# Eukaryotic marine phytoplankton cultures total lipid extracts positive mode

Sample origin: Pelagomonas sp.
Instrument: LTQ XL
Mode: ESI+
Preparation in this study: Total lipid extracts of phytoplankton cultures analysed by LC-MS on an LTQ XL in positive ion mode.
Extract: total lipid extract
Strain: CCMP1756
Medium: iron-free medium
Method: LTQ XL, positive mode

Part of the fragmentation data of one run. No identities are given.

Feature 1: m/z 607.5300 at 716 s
{589.4442, 100}
{515.4520, 62}
{497.4144, 23}
{365.3204, 12}
{335.2586, 13}
{333.2036, 50}
{331.1518, 19}
{257.1743, 33}
{241.1635, 13}
{239.1553, 19}

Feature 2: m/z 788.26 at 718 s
{752.4658, 21}
{751.4185, 8}
{608.5103, 100}
{607.4745, 46}
{590.4828, 15}
{335.2732, 8}
{334.2734, 38}
{333.2522, 61}
{332.2390, 9}
{331.2815, 11}

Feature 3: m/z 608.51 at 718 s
{590.4182, 100}
{589.3596, 42}
{516.4323, 69}
{515.4484, 50}
{498.4617, 40}
{335.3711, 26}
{334.3302, 28}
{333.3831, 43}
{259.2318, 27}
{257.3243, 29}

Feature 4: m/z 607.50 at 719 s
{590.5976, 15}
{589.4763, 100}
{533.4227, 18}
{515.3942, 51}
{497.3431, 22}
{335.3828, 21}
{333.2224, 54}
{331.2496, 22}
{257.1671, 17}
{239.2508, 15}

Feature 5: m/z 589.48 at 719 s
{571.5123, 14}
{533.5277, 40}
{516.4155, 15}
{515.4177, 100}
{505.2152, 8}
{497.4511, 53}
{479.2319, 8}
{333.1239, 11}
{331.3066, 10}
{239.2585, 11}

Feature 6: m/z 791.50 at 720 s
{518.3259, 23}
{517.2874, 100}
{515.3096, 14}

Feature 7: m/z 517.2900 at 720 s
{356.3400, 19}
{355.2392, 61}
{300.2939, 14}
{299.3159, 42}
{259.0486, 31}
{244.1594, 20}
{243.0778, 100}
{241.0779, 94}
{203.0287, 33}
{184.9412, 52}

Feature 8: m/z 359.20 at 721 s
{315.1810, 15}
{271.1883, 15}
{253.0594, 16}
{235.0282, 3}
{209.0315, 43}
{177.0219, 22}
{167.1125, 3}
{164.9890, 100}
{133.0426, 31}
{120.9962, 24}

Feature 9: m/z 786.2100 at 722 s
{769.2291, 5}
{751.4252, 18}
{607.4250, 100}
{589.4867, 14}
{515.3911, 9}
{497.4793, 7}
{335.2814, 9}
{333.2757, 69}
{331.2950, 16}
{241.1903, 5}

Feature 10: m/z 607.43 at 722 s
{589.4477, 100}
{515.4474, 83}
{497.5312, 42}
{335.3303, 46}
{333.2898, 60}
{331.3421, 40}
{309.2602, 23}
{259.2357, 29}
{241.1846, 25}
{215.1811, 23}

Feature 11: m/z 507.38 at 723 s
{435.3352, 8}
{422.3694, 18}
{421.2729, 82}
{382.2599, 15}
{381.2235, 100}
{287.1816, 9}
{259.0354, 8}
{243.1651, 31}
{170.9976, 7}
{154.9778, 8}

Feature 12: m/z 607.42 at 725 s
{590.5046, 13}
{589.4559, 100}
{533.5137, 19}
{515.4216, 51}
{497.3591, 27}
{335.3661, 21}
{333.2200, 55}
{331.3387, 20}
{257.2473, 21}
{239.1084, 14}

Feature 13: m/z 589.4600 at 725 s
{571.3837, 34}
{546.0201, 10}
{533.3976, 57}
{515.4644, 100}
{498.3596, 10}
{497.4055, 80}
{479.4427, 15}
{469.3827, 10}
{331.3600, 15}
{249.0920, 10}

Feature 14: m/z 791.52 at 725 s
{518.3389, 23}
{517.2934, 100}
{515.3167, 14}

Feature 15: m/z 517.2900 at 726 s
{461.3025, 13}
{369.1320, 15}
{355.3766, 51}
{299.1319, 20}
{259.0688, 17}
{244.1035, 17}
{243.1225, 100}
{241.0529, 67}
{203.0834, 21}
{185.0063, 81}

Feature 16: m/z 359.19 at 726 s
{315.2410, 8}
{271.1781, 15}
{253.0222, 15}
{209.1395, 44}
{177.0482, 23}
{167.0702, 6}
{165.0589, 100}
{147.1395, 4}
{133.0476, 38}
{121.0417, 22}

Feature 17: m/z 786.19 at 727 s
{769.3093, 6}
{751.4401, 20}
{607.4543, 100}
{589.5316, 18}
{515.3674, 11}
{335.3519, 9}
{333.2550, 77}
{331.3168, 20}
{257.2049, 6}
{241.1783, 7}

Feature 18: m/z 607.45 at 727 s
{589.5318, 100}
{533.5917, 39}
{515.4398, 94}
{497.4595, 36}
{333.3406, 68}
{331.2319, 29}
{257.2663, 34}
{255.2915, 19}
{239.1286, 21}
{196.9120, 19}

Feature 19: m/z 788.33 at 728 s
{752.5966, 17}
{751.9918, 9}
{608.4632, 100}
{607.4956, 23}
{590.5497, 16}
{516.4302, 8}
{334.3065, 40}
{333.2619, 46}
{332.2450, 7}
{331.3485, 7}

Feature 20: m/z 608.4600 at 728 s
{590.5847, 100}
{589.9286, 50}
{566.5617, 23}
{534.5672, 21}
{516.4305, 97}
{515.4919, 36}
{498.3983, 25}
{334.2134, 36}
{333.3657, 52}
{257.1979, 22}

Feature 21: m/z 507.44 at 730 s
{422.2693, 22}
{421.2400, 86}
{382.1961, 19}
{381.2111, 100}
{287.1156, 8}
{259.1793, 12}
{243.0532, 39}
{199.0661, 10}
{171.0547, 8}
{154.9932, 8}

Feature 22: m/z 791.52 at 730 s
{518.3101, 25}
{517.3235, 100}
{516.2515, 5}
{515.2346, 14}

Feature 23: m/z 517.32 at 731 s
{461.2684, 34}
{413.4751, 26}
{409.3229, 25}
{299.1167, 44}
{297.0145, 19}
{243.0997, 100}
{241.0883, 89}
{203.0587, 29}
{184.9606, 51}
{157.0823, 17}

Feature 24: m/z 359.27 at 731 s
{315.2147, 9}
{271.1867, 14}
{253.1024, 12}
{235.1826, 5}
{220.9423, 4}
{209.0493, 42}
{177.0255, 22}
{164.9871, 100}
{133.0397, 32}
{120.9743, 23}

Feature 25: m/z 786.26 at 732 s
{769.4321, 5}
{751.3630, 23}
{607.4192, 100}
{589.4561, 15}
{515.5006, 10}
{497.4133, 5}
{335.2375, 8}
{333.3087, 70}
{331.2394, 16}
{241.1525, 6}

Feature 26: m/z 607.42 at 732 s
{589.3856, 97}
{533.5102, 34}
{515.4338, 86}
{497.3068, 31}
{335.2596, 46}
{333.3135, 100}
{331.3236, 42}
{259.1370, 31}
{257.1031, 29}
{239.1305, 29}

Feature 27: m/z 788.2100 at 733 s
{752.4133, 19}
{751.4286, 12}
{608.5208, 100}
{607.4594, 65}
{590.4658, 12}
{335.2492, 11}
{334.2764, 37}
{333.3029, 70}
{332.2493, 10}
{331.1290, 16}

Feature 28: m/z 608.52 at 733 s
{590.5642, 73}
{589.5252, 98}
{516.4830, 62}
{515.4753, 100}
{335.3361, 43}
{334.3466, 49}
{333.3385, 75}
{331.3422, 36}
{259.2099, 49}
{257.1957, 50}

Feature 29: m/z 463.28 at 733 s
{405.1174, 14}
{371.2858, 8}
{257.1337, 6}
{253.0920, 20}
{251.0768, 8}
{248.0744, 6}
{247.0310, 64}
{239.1414, 6}
{234.0247, 9}
{233.0291, 100}

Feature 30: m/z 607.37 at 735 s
{589.4084, 100}
{533.5706, 14}
{515.4091, 50}
{497.4268, 17}
{335.3728, 16}
{333.2569, 49}
{331.3290, 19}
{259.2436, 12}
{257.2697, 16}
{241.3036, 13}

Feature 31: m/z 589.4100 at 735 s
{571.5047, 34}
{546.0055, 13}
{544.9112, 11}
{533.4932, 43}
{515.4073, 100}
{503.8816, 17}
{497.4634, 47}
{479.4411, 19}
{389.3934, 12}
{331.1979, 22}

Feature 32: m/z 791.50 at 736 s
{518.3268, 25}
{517.2986, 100}
{515.3114, 15}

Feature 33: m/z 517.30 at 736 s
{461.4063, 13}
{443.4265, 10}
{355.3144, 13}
{259.1499, 16}
{243.9968, 8}
{243.1235, 100}
{242.2601, 24}
{240.9502, 23}
{203.1223, 26}
{184.9610, 39}

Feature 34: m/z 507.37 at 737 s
{435.3452, 15}
{422.3142, 20}
{421.2576, 88}
{382.2476, 15}
{381.2360, 100}
{259.2355, 15}
{243.0569, 42}
{199.1232, 10}
{171.0051, 11}
{155.0330, 11}

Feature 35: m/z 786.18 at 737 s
{769.4149, 7}
{751.3999, 19}
{607.5074, 100}
{589.5039, 15}
{515.5341, 10}
{497.3477, 5}
{335.2098, 8}
{333.3265, 72}
{331.3152, 16}
{257.2290, 5}

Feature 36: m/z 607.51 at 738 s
{589.4840, 100}
{533.5671, 19}
{515.4824, 97}
{497.4595, 21}
{399.2526, 13}
{393.3200, 13}
{335.3826, 24}
{333.3341, 55}
{331.3109, 29}
{257.2455, 19}

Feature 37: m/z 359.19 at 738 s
{315.0662, 9}
{271.1545, 13}
{252.9986, 10}
{235.1808, 6}
{209.0921, 42}
{177.0566, 23}
{167.0205, 5}
{165.0011, 100}
{133.0813, 32}
{121.0237, 25}

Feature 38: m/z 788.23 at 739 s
{770.2937, 9}
{752.3935, 20}
{608.4432, 100}
{607.4627, 48}
{590.4464, 16}
{516.4185, 9}
{334.2598, 32}
{333.2819, 67}
{332.2701, 10}
{331.2577, 12}

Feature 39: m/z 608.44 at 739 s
{590.4541, 100}
{589.4875, 48}
{516.4418, 64}
{515.4554, 48}
{498.4849, 26}
{497.3118, 22}
{334.3900, 27}
{333.2668, 62}
{331.3670, 26}
{257.1861, 23}

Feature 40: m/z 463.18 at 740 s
{405.2307, 11}
{371.3467, 8}
{257.0444, 6}
{253.1535, 21}
{251.0212, 8}
{248.0916, 6}
{246.9941, 47}
{239.1341, 5}
{234.0431, 9}
{232.9868, 100}

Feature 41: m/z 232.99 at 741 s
{216.0525, 17}
{215.0374, 67}
{172.1260, 3}
{170.8643, 100}
{156.0791, 2}
{86.0085, 5}
{84.9382, 59}

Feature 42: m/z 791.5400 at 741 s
{518.3370, 26}
{517.2802, 100}
{515.3018, 15}

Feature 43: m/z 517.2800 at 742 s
{461.2456, 19}
{443.5165, 14}
{421.2938, 14}
{355.3553, 33}
{258.9757, 18}
{244.0669, 16}
{243.0658, 100}
{241.1445, 60}
{203.0764, 18}
{185.0809, 43}

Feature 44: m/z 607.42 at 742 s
{589.4233, 100}
{551.3019, 13}
{533.4781, 14}
{515.4531, 48}
{497.4484, 19}
{335.3724, 19}
{333.2864, 43}
{331.3293, 17}
{257.2623, 15}
{241.2780, 13}

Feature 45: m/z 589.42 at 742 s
{571.4734, 39}
{545.9630, 40}
{533.4893, 43}
{515.4957, 100}
{504.0768, 19}
{497.4008, 77}
{469.3799, 16}
{412.2642, 12}
{357.3813, 15}
{265.3136, 16}

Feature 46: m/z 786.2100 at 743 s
{769.2037, 6}
{751.3788, 21}
{607.4808, 100}
{589.4138, 14}
{515.5022, 9}
{335.3444, 9}
{333.3201, 72}
{331.2746, 13}
{257.2313, 5}
{241.1269, 7}

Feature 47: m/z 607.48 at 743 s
{589.5948, 100}
{515.5011, 69}
{497.4792, 32}
{351.3989, 21}
{333.3734, 57}
{331.2568, 33}
{263.2661, 21}
{259.1616, 29}
{257.2576, 29}
{255.2227, 32}

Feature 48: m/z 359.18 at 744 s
{315.2861, 10}
{271.1079, 11}
{253.0188, 15}
{208.9938, 38}
{176.9982, 18}
{164.9797, 100}
{162.9805, 5}
{147.0847, 5}
{132.9863, 34}
{121.0126, 22}

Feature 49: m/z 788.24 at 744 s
{770.2924, 8}
{752.3584, 21}
{608.5255, 100}
{607.4907, 41}
{590.4658, 15}
{589.3965, 7}
{335.3065, 7}
{334.3002, 35}
{333.2915, 57}
{331.2365, 15}

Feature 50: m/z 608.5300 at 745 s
{590.5223, 88}
{589.4542, 89}
{516.4152, 86}
{515.4842, 81}
{498.5671, 57}
{497.4263, 47}
{333.2955, 100}
{331.2444, 35}
{257.2014, 52}
{241.1561, 43}

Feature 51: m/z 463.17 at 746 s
{405.1322, 9}
{371.2707, 9}
{257.1288, 5}
{253.1344, 22}
{251.1168, 9}
{248.1426, 6}
{247.0480, 48}
{239.1252, 3}
{234.0792, 10}
{232.9929, 100}

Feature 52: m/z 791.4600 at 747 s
{518.3508, 21}
{517.2947, 100}
{515.3212, 14}

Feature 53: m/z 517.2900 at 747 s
{410.4086, 16}
{355.4114, 26}
{354.6661, 16}
{353.2470, 7}
{299.2638, 20}
{259.1268, 10}
{243.1082, 100}
{241.1149, 51}
{203.0654, 23}
{185.0009, 46}

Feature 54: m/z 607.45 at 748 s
{589.4059, 100}
{588.1059, 21}
{551.3621, 12}
{533.4064, 17}
{515.3503, 50}
{497.4385, 22}
{335.3834, 19}
{333.2982, 55}
{331.3469, 15}
{257.1716, 14}

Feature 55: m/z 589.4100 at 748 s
{571.4017, 34}
{547.0095, 19}
{546.0797, 24}
{533.4974, 76}
{515.3920, 100}
{503.2794, 19}
{497.5444, 82}
{487.1231, 30}
{485.9742, 28}
{413.0643, 20}

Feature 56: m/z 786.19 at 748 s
{769.4639, 6}
{751.4448, 19}
{607.5142, 100}
{591.9263, 4}
{589.4213, 18}
{515.5047, 11}
{335.3567, 10}
{333.1956, 68}
{331.2726, 13}
{241.2027, 6}

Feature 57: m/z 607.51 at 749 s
{589.5152, 100}
{515.4663, 50}
{497.4604, 22}
{335.3303, 21}
{333.2925, 45}
{331.4061, 21}
{257.0760, 17}
{255.3215, 22}
{241.1701, 18}
{239.1046, 22}

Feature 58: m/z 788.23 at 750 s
{752.5331, 19}
{608.4897, 100}
{607.4350, 50}
{590.5279, 16}
{516.4447, 9}
{335.2721, 8}
{334.2608, 40}
{333.2258, 69}
{332.2721, 8}
{331.2786, 14}

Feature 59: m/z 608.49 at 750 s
{590.4860, 100}
{589.4240, 52}
{533.4454, 22}
{516.4432, 48}
{515.4597, 31}
{335.2576, 22}
{334.2948, 31}
{333.2559, 53}
{331.2640, 32}
{257.0919, 31}

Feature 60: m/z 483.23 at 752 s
{426.2181, 8}
{425.0842, 35}
{277.0361, 30}
{252.1157, 8}
{251.0333, 50}
{238.1099, 11}
{237.0467, 85}
{194.0927, 8}
{193.0428, 100}
{148.9491, 26}

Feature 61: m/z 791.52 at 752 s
{518.4481, 23}
{517.3579, 100}
{516.4651, 5}
{515.2955, 15}

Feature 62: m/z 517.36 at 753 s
{461.3927, 10}
{427.3951, 7}
{355.3201, 35}
{299.2543, 38}
{259.2398, 17}
{244.0932, 12}
{243.1733, 100}
{241.1727, 61}
{203.1411, 17}
{185.0397, 54}

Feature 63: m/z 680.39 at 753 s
{667.1927, 2}
{663.3013, 3}
{662.3879, 6}
{661.3975, 12}
{645.1922, 10}
{644.1836, 100}
{622.9961, 2}
{619.2177, 5}
{586.1415, 3}
{438.2504, 3}

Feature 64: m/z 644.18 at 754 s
{586.2035, 30}
{496.3511, 18}
{438.2581, 100}
{437.1450, 51}
{380.1674, 9}
{290.2852, 10}
{246.1893, 12}
{245.1896, 10}
{232.1649, 17}
{231.0885, 36}

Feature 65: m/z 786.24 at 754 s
{751.4071, 20}
{607.4561, 100}
{589.4401, 13}
{515.4089, 11}
{335.3649, 7}
{333.3210, 68}
{331.3035, 13}
{259.2808, 5}
{257.1431, 5}
{241.1908, 6}

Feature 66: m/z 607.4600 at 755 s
{589.3840, 100}
{533.5395, 30}
{515.4440, 81}
{497.4162, 27}
{359.2769, 24}
{335.2819, 37}
{333.2790, 55}
{331.1546, 21}
{329.3235, 21}
{257.2347, 30}

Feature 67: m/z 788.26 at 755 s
{752.4218, 20}
{751.3571, 8}
{608.4729, 100}
{607.4825, 45}
{590.4365, 13}
{589.4670, 7}
{334.2993, 35}
{333.2882, 64}
{332.2723, 8}
{331.1970, 13}

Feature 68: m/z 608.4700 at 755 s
{590.4902, 100}
{589.5287, 32}
{516.5291, 88}
{515.5403, 41}
{498.5381, 61}
{335.4128, 18}
{334.3032, 49}
{333.3513, 33}
{331.2803, 22}
{257.1749, 21}

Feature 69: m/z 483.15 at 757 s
{426.1467, 9}
{425.0191, 47}
{277.1289, 40}
{252.1742, 7}
{251.0964, 53}
{238.1444, 12}
{237.0738, 90}
{193.9889, 11}
{192.9836, 100}
{148.9349, 28}

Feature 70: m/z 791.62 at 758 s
{518.3289, 25}
{517.2900, 100}
{515.3320, 15}

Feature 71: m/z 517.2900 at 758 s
{427.1313, 18}
{422.3125, 30}
{421.1351, 29}
{355.2995, 30}
{299.1773, 46}
{244.2161, 17}
{243.1059, 100}
{241.1798, 75}
{202.9920, 31}
{185.0432, 35}

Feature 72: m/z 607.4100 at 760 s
{589.4292, 100}
{537.5135, 17}
{515.3063, 49}
{497.4749, 24}
{379.3228, 22}
{335.2556, 26}
{333.3767, 65}
{293.2242, 23}
{259.1904, 19}
{241.1885, 24}

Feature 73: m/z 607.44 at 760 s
{589.3896, 100}
{588.1322, 49}
{551.4456, 19}
{533.4802, 19}
{515.4084, 48}
{497.4244, 25}
{335.3729, 20}
{333.3532, 32}
{331.3569, 15}
{241.1882, 11}

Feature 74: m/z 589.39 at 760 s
{546.8883, 53}
{546.0258, 55}
{533.4824, 42}
{515.4192, 100}
{504.0626, 34}
{502.0427, 40}
{497.5009, 63}
{487.0410, 52}
{485.9438, 40}
{412.1573, 33}

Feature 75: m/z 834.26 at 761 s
{824.5771, 39}
{823.0551, 53}
{822.2434, 81}
{820.8984, 48}
{819.8162, 39}
{816.5167, 100}
{815.6146, 100}
{814.7184, 51}
{765.4105, 39}
{697.3217, 44}

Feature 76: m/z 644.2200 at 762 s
{586.1323, 25}
{496.2930, 23}
{495.3992, 8}
{452.2443, 11}
{438.2161, 100}
{437.1837, 55}
{289.2179, 8}
{245.1021, 22}
{232.1143, 11}
{231.1213, 28}

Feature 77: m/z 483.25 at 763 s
{426.1649, 12}
{425.1235, 51}
{277.0429, 44}
{252.0348, 7}
{251.0257, 56}
{238.0367, 9}
{237.0242, 82}
{194.0840, 9}
{193.0115, 100}
{148.9593, 25}

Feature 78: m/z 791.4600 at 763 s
{518.3428, 26}
{517.3687, 100}
{516.4949, 6}
{515.2703, 15}

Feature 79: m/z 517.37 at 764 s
{462.2336, 12}
{409.1485, 12}
{355.0850, 42}
{353.1753, 19}
{299.2689, 55}
{259.1629, 25}
{243.1649, 100}
{240.9917, 69}
{203.0445, 55}
{185.0044, 54}

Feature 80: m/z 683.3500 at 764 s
{665.4393, 21}
{474.2926, 9}
{473.2051, 42}
{460.3094, 19}
{459.2300, 100}
{453.1641, 22}
{440.1784, 12}
{439.1761, 59}
{291.1169, 13}
{247.1713, 7}

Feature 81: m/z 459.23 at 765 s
{401.2722, 10}
{357.1352, 33}
{292.1467, 9}
{291.1428, 70}
{248.0257, 7}
{247.0390, 100}
{233.0951, 62}
{227.1616, 15}
{213.1671, 19}
{191.1697, 8}

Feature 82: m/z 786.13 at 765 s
{769.4130, 11}
{767.4455, 5}
{751.4648, 17}
{607.4690, 100}
{591.9464, 10}
{589.5222, 14}
{515.4111, 8}
{333.2493, 58}
{331.2703, 10}
{241.2369, 6}

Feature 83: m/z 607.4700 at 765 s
{589.4741, 100}
{515.4860, 96}
{497.3990, 36}
{469.5259, 39}
{333.3127, 98}
{331.2787, 77}
{241.2215, 42}
{215.1850, 46}
{199.1179, 37}
{175.2214, 36}

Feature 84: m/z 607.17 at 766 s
{589.3517, 100}
{588.0775, 73}
{551.3096, 29}
{533.4192, 25}
{515.3691, 51}
{497.3907, 17}
{335.2228, 16}
{333.3204, 27}
{331.2208, 17}
{239.2245, 12}

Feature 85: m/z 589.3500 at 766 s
{546.9105, 46}
{546.0017, 100}
{515.4034, 56}
{503.8881, 77}
{503.0308, 38}
{497.4618, 56}
{487.1057, 53}
{486.0428, 70}
{485.2859, 39}
{412.0902, 41}

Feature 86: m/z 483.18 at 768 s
{426.1029, 18}
{425.0876, 70}
{277.0627, 49}
{252.0581, 9}
{251.0913, 58}
{238.1139, 10}
{237.0776, 83}
{194.0445, 10}
{193.0023, 100}
{148.9347, 29}

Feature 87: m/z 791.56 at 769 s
{518.2925, 23}
{517.2567, 100}
{515.2899, 14}

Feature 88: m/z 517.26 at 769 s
{499.4112, 14}
{461.4001, 17}
{369.1403, 14}
{355.2913, 36}
{299.3104, 25}
{244.0391, 21}
{243.0888, 100}
{241.0993, 82}
{203.0773, 17}
{185.0443, 55}

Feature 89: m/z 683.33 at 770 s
{665.3557, 27}
{625.2833, 7}
{474.2350, 11}
{473.2225, 46}
{460.2841, 22}
{459.2288, 100}
{453.2282, 38}
{440.2608, 14}
{439.1783, 72}
{291.1125, 14}

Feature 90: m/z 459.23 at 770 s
{401.1615, 5}
{371.2785, 8}
{358.2500, 8}
{357.1339, 24}
{291.1585, 65}
{248.0432, 8}
{247.1038, 100}
{233.0624, 60}
{227.2216, 15}
{213.1614, 21}

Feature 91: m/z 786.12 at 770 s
{769.0891, 8}
{751.3748, 21}
{607.4886, 100}
{591.9644, 16}
{589.4782, 14}
{515.4308, 13}
{335.3752, 6}
{333.2908, 62}
{331.2244, 13}
{241.2548, 6}

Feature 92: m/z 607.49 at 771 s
{589.5409, 100}
{515.5330, 95}
{415.4728, 50}
{393.3470, 35}
{347.3058, 26}
{333.3726, 41}
{331.2162, 29}
{294.2317, 29}
{255.2040, 42}
{199.2312, 31}

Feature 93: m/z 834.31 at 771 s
{824.3430, 58}
{823.2928, 43}
{822.3292, 54}
{817.2820, 74}
{816.5837, 92}
{815.5645, 100}
{773.0594, 62}
{697.3050, 42}
{627.3970, 70}
{333.3217, 65}

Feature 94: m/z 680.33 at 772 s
{663.3995, 11}
{662.5627, 8}
{661.4825, 10}
{660.8638, 2}
{645.2814, 20}
{644.1861, 100}
{623.4427, 4}
{597.2559, 3}
{451.2069, 4}
{329.2073, 4}

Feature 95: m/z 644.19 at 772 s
{586.2512, 31}
{496.2130, 25}
{438.1431, 100}
{437.1555, 58}
{290.1428, 12}
{289.1550, 9}
{246.1955, 15}
{245.1841, 25}
{232.1697, 17}
{231.0909, 30}

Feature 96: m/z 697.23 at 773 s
{639.2948, 7}
{488.3323, 26}
{487.2212, 100}
{474.2484, 11}
{473.2181, 34}
{467.1112, 19}
{445.1801, 14}
{439.1964, 14}
{425.1442, 15}
{319.1336, 7}

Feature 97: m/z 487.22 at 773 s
{429.2390, 24}
{417.2963, 10}
{400.1913, 15}
{399.1968, 76}
{386.2658, 17}
{385.1494, 100}
{333.2032, 12}
{319.2377, 22}
{275.1009, 23}
{233.0347, 18}

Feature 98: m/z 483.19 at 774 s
{426.1806, 16}
{425.1512, 81}
{277.0864, 57}
{273.0709, 11}
{252.1765, 10}
{251.1266, 77}
{238.0621, 11}
{237.0690, 78}
{193.0433, 100}
{148.9625, 32}

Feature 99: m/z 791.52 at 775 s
{518.3898, 26}
{517.2785, 100}
{515.3174, 14}

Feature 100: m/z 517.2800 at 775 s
{461.3977, 21}
{427.2633, 10}
{355.3880, 52}
{340.3181, 9}
{259.1373, 21}
{243.1762, 100}
{241.1757, 51}
{211.1667, 13}
{202.9937, 15}
{184.9468, 69}

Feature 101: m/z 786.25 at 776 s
{769.2601, 7}
{751.5200, 15}
{607.3859, 100}
{592.0594, 7}
{589.4792, 16}
{515.4459, 9}
{335.2722, 10}
{333.2094, 73}
{331.3400, 17}
{241.2042, 6}

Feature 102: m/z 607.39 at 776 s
{589.6013, 100}
{551.2245, 18}
{533.3376, 38}
{515.4120, 72}
{497.3997, 52}
{335.1893, 23}
{333.3720, 23}
{257.2547, 23}
{239.2087, 31}
{197.0387, 22}

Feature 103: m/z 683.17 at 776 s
{665.4285, 35}
{664.6191, 13}
{625.3608, 11}
{473.1996, 48}
{460.3001, 20}
{459.2200, 99}
{453.1405, 47}
{440.2280, 19}
{439.1539, 100}
{291.1046, 20}

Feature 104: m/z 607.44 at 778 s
{589.3290, 100}
{588.0546, 60}
{551.2928, 31}
{547.3165, 12}
{515.4149, 39}
{497.5315, 17}
{413.3832, 16}
{335.3032, 13}
{333.2692, 28}
{257.2045, 12}

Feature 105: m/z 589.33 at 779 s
{547.0334, 31}
{545.9927, 100}
{533.4203, 33}
{515.3665, 48}
{504.0457, 47}
{502.9631, 37}
{502.0718, 39}
{486.9476, 32}
{485.9864, 62}
{412.1143, 41}

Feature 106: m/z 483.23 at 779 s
{426.1724, 13}
{425.1061, 74}
{277.0787, 53}
{273.0306, 13}
{252.1059, 9}
{251.0978, 100}
{238.1701, 9}
{237.1159, 62}
{193.0303, 79}
{148.9626, 30}

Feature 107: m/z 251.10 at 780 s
{233.1679, 4}
{207.1107, 8}
{194.1372, 10}
{193.0382, 100}
{189.1287, 15}
{161.0720, 3}
{149.9166, 5}
{148.9705, 76}
{103.0334, 1}

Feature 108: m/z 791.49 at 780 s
{518.3228, 22}
{517.2682, 100}
{515.3181, 15}

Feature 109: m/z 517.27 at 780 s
{462.3801, 9}
{461.2701, 9}
{355.3396, 23}
{299.3713, 13}
{259.0965, 36}
{244.2381, 12}
{243.1448, 100}
{241.1084, 51}
{203.0358, 21}
{185.0628, 44}

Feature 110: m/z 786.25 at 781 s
{751.5582, 18}
{607.4897, 100}
{591.8900, 11}
{589.4490, 17}
{515.4269, 10}
{497.5060, 7}
{335.3309, 7}
{333.2928, 77}
{331.2139, 16}
{241.2631, 7}

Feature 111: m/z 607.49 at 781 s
{589.4138, 100}
{571.5917, 24}
{515.4344, 63}
{497.3788, 24}
{485.5256, 25}
{335.3737, 39}
{333.3237, 79}
{331.0565, 25}
{257.2172, 53}
{241.1295, 23}

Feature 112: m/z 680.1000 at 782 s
{662.4566, 4}
{661.4832, 14}
{660.7731, 5}
{647.3541, 3}
{645.1788, 6}
{644.1896, 100}
{643.1646, 49}
{623.5715, 4}
{619.1891, 5}
{448.1438, 6}

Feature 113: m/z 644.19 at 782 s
{586.2391, 21}
{585.3070, 14}
{496.2078, 23}
{495.1875, 26}
{438.2219, 93}
{437.1818, 100}
{289.1276, 13}
{246.2533, 14}
{245.1419, 22}
{231.1794, 34}

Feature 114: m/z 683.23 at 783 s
{665.4587, 35}
{474.2469, 10}
{473.2230, 41}
{460.2840, 16}
{459.2291, 86}
{453.1826, 54}
{440.1311, 23}
{439.1517, 100}
{305.1896, 10}
{291.0775, 19}

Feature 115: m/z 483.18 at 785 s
{426.1333, 8}
{425.1172, 46}
{277.0826, 33}
{273.0518, 16}
{252.1110, 12}
{251.0619, 100}
{237.0719, 42}
{233.0715, 7}
{193.0396, 51}
{148.9575, 37}

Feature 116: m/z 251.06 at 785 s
{233.0510, 3}
{207.0853, 8}
{194.0793, 6}
{193.0292, 60}
{190.0575, 2}
{188.9847, 13}
{161.0467, 6}
{149.9887, 7}
{148.9213, 100}
{103.0141, 1}

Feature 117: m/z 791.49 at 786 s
{518.3207, 22}
{517.2553, 100}
{515.3005, 13}

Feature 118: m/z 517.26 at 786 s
{461.3625, 14}
{443.3413, 19}
{413.1743, 9}
{355.1085, 35}
{354.3582, 34}
{259.1097, 21}
{243.1708, 100}
{241.1042, 65}
{203.1544, 13}
{185.0591, 48}
